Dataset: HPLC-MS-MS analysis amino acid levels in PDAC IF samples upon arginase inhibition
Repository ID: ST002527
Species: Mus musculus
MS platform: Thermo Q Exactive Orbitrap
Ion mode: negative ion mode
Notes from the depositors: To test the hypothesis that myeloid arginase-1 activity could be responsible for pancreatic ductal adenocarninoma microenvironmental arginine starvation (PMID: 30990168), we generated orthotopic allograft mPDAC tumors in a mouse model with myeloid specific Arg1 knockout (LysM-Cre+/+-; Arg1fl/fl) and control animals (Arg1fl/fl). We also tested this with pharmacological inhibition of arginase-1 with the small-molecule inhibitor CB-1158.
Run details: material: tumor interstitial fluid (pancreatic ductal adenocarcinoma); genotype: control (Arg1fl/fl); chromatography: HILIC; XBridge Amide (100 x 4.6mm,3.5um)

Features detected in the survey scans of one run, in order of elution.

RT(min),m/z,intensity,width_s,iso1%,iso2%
0.11,235.954,9.7e4,17,-,-
0.11,162.940,7.6e4,11,-,-
0.11,86.000,7.3e4,11,-,-
0.11,313.931,3.7e4,23,-,-
0.14,153.869,5.5e4,15,-,-
0.14,155.866,3.3e4,14,-,-
0.16,171.947,1.5e4,20,-,-
0.19,73.030,4.7e5,12,-,-
0.21,169.834,2.4e5,107,-,-
0.21,167.837,1.8e5,153,-,-
0.21,171.832,1.0e5,147,-,-
0.24,114.936,1.9e5,66,-,-
0.29,114.921,1.8e4,23,-,-
0.37,105.019,5.0e4,23,-,-
0.39,89.037,1.5e4,12,-,-
0.45,116.973,5.6e5,18,-,-
0.45,74.025,2.4e5,26,-,-
0.45,162.866,1.7e4,96,-,-
0.47,180.840,1.3e4,37,-,-
0.47,315.254,1.3e4,20,-,-
0.50,112.052,5.5e5,15,-,-
0.50,73.030,4.9e5,14,-,-
0.50,123.902,4.6e5,17,-,-
0.50,60.020,2.8e4,12,-,-
0.52,89.028,4.5e4,38,-,-
0.55,289.908,1.2e4,93,-,-
0.57,69.009,3.2e5,26,-,-
0.60,116.973,6.1e5,34,-,-
0.60,293.029,2.4e4,150,-,-
0.60,89.037,1.9e4,77,-,-
0.63,127.997,1.2e4,17,-,-
0.65,83.025,3.9e5,48,-,-
0.65,160.842,1.5e5,6,-,-
0.65,164.836,4.2e4,6,-,-
0.65,143.036,2.1e4,15,-,-
0.65,114.921,1.9e4,25,-,-
0.65,89.048,1.9e4,11,-,-
0.65,141.064,1.9e4,11,-,-
0.65,178.843,1.8e4,38,-,-
0.65,130.092,1.4e4,26,-,-
0.65,120.035,1.2e4,28,-,-
0.65,136.974,1.2e4,14,-,-
0.68,105.019,5.3e4,23,-,-
0.70,116.929,5.6e5,83,-,-
0.78,366.887,1.2e4,91,-,-
0.81,123.902,3.9e5,62,-,-
0.81,169.878,6.0e4,20,-,-
0.81,237.953,1.1e4,25,-,-
0.83,73.030,4.9e5,26,-,-
0.83,61.020,4.2e4,9,-,-
0.83,228.993,1.3e4,178,-,-
0.86,288.882,1.4e4,65,-,-
0.86,206.879,1.2e4,59,-,-
0.88,74.025,2.7e5,85,-,-
0.88,141.011,6.1e4,56,-,-
0.88,141.062,2.5e4,37,-,-
0.91,332.697,1.3e4,169,-,-
0.96,105.019,5.9e4,8,-,-
0.96,130.092,1.5e4,14,-,-
1.01,99.008,1.6e4,17,-,-
1.01,202.987,1.2e4,26,-,-
1.04,180.088,1.5e4,197,-,-
1.06,158.871,5.0e4,107,-,-
1.06,160.868,4.2e4,107,-,-
1.06,140.998,1.3e4,30,-,-
1.09,112.052,4.8e5,16,-,-
1.09,73.030,4.7e5,8,-,-
1.09,141.012,7.0e4,88,-,-
1.11,105.019,5.0e4,29,-,-
1.11,89.047,2.2e4,22,-,-
1.14,61.020,3.8e4,9,-,-
1.14,410.904,1.4e4,19,-,-
1.19,169.878,6.2e4,32,-,-
1.19,130.041,1.4e4,45,-,-
1.22,136.974,1.2e4,14,-,-
1.24,83.025,4.1e5,28,-,-
1.24,143.036,2.6e4,36,-,-
1.24,89.002,2.2e4,20,-,-
1.27,114.921,1.4e4,9,-,-
1.29,270.778,1.2e4,87,-,-
1.38,73.030,4.7e5,17,-,-
1.42,99.009,1.9e4,37,-,-
1.42,124.052,1.3e4,195,-,-
1.42,127.997,1.2e4,52,-,-
1.42,123.020,1.2e4,46,-,-
1.53,61.020,4.1e4,20,-,-
1.53,119.031,2.6e4,56,-,-
1.53,89.015,1.3e4,56,-,-
1.53,130.083,1.1e4,16,-,-
1.56,116.973,6.5e5,47,-,-
1.56,141.012,6.2e4,14,-,-
1.56,90.019,1.2e4,22,-,-
1.56,68.025,1.2e4,79,-,-
1.58,73.030,5.0e5,11,-,-
1.58,112.052,4.9e5,11,-,-
1.58,143.036,2.7e4,22,-,-
1.58,174.934,1.6e4,91,-,-
1.58,140.997,1.5e4,40,-,-
1.58,130.092,1.3e4,14,-,-
1.58,256.961,1.2e4,158,-,-
1.60,202.987,1.3e4,32,-,-
1.60,114.921,1.3e4,6,-,-
1.63,146.046,1.3e4,54,-,-
1.63,181.035,1.3e4,48,-,-
1.63,157.013,1.1e4,39,-,-
1.65,61.020,3.9e4,9,-,-
1.68,169.878,5.5e4,12,-,-
1.68,121.031,2.6e4,20,-,-
1.71,105.019,5.4e4,17,-,-
1.74,89.047,2.4e4,26,-,-
1.74,143.036,2.0e4,17,-,-
1.74,114.921,1.7e4,29,-,-
1.84,89.037,1.3e4,6,-,-
1.86,60.020,2.8e4,11,-,-
1.86,130.092,1.3e4,35,-,-
1.92,73.030,5.0e5,23,-,-
1.92,89.015,1.4e4,31,-,-
1.94,83.025,3.9e5,14,-,-
1.94,89.028,4.0e4,6,-,-
1.94,141.062,3.0e4,25,-,-
1.94,140.998,1.4e4,30,-,-
1.94,173.958,1.2e4,33,-,-
1.97,141.022,6.2e4,34,-,-
1.97,140.972,3.4e4,25,-,-
1.97,141.024,3.0e4,60,-,-
1.97,143.036,2.9e4,23,-,-
1.97,141.193,2.7e4,11,-,-
1.97,140.840,1.7e4,16,-,-
1.97,156.999,1.2e4,105,-,-
2.02,119.031,1.9e4,26,-,-
2.04,105.019,4.9e4,11,-,-
2.04,156.984,4.2e4,56,-,-
2.04,133.041,1.5e4,166,-,-
2.07,69.009,4.2e5,116,2,-
2.07,328.959,4.7e4,172,-,-
2.12,169.878,6.1e4,45,-,-
2.12,65.000,1.5e4,91,-,-
2.12,77.029,1.3e4,156,-,-
2.12,141.924,1.3e4,169,-,-
2.12,162.866,1.1e4,38,-,-
2.15,73.030,4.8e5,11,-,-
2.15,89.048,2.0e4,23,-,-
2.15,99.009,1.9e4,25,-,-
2.15,141.064,1.8e4,12,-,-
2.17,119.031,2.2e4,48,-,-
2.17,141.028,1.4e4,20,-,-
2.17,271.228,1.2e4,67,-,-
2.20,141.011,7.7e4,43,-,-
2.20,124.002,6.8e4,82,-,-
2.20,89.022,4.6e4,30,-,-
2.20,64.007,1.2e4,93,-,-
2.22,143.036,3.3e4,11,-,-
2.22,102.957,1.2e4,29,-,-
2.25,73.030,4.8e5,14,-,-
2.25,112.052,4.8e5,34,-,-
2.25,114.056,4.7e5,124,-,-
2.25,92.026,1.5e5,165,-,-
2.25,127.997,1.5e4,43,-,-
2.25,159.086,1.2e4,119,-,-
2.25,100.961,1.2e4,70,-,-
2.25,162.957,1.2e4,54,-,-
2.25,141.038,1.1e4,11,-,-
2.28,83.025,4.0e5,15,-,-
2.28,85.005,1.6e5,183,-,-
2.28,156.984,4.0e4,84,-,-
2.28,79.030,3.1e4,170,-,-
2.28,157.014,1.1e4,18,-,-
2.30,105.019,5.3e4,23,-,-
2.30,136.974,1.3e4,14,-,-
2.33,114.921,1.5e4,22,-,-
2.33,237.953,1.4e4,57,-,-
2.35,157.062,1.2e4,73,-,-
2.38,144.031,1.5e4,84,-,-
2.40,83.025,4.0e5,20,-,-
2.40,141.011,6.3e4,33,-,-
2.40,89.028,4.2e4,23,-,-
2.40,143.036,2.6e4,39,-,-
2.40,132.057,1.6e4,170,-,-
2.40,130.041,1.5e4,91,-,-
2.43,60.020,2.8e4,23,-,-
2.43,157.044,1.6e4,81,-,-
2.43,144.870,1.1e4,60,-,-
2.48,140.973,1.7e4,19,-,-
2.53,114.921,1.5e4,17,-,-
2.58,166.861,1.2e4,68,-,-
2.66,146.046,1.8e4,26,-,-
2.66,270.898,1.2e4,132,-,-
2.69,105.019,5.0e4,25,-,-
2.69,61.020,3.9e4,22,-,-
2.71,114.921,1.4e4,11,-,-
2.74,140.998,1.4e4,37,-,-
2.74,396.984,1.4e4,90,-,-
2.79,233.924,1.4e4,105,-,-
2.79,366.887,1.1e4,43,-,-
2.82,288.909,6.8e4,181,-,-
2.82,119.031,2.3e4,37,-,-
2.82,98.967,2.2e4,57,-,-
2.82,99.008,1.7e4,8,-,-
2.82,189.861,1.4e4,48,-,-
2.82,127.077,1.3e4,28,-,-
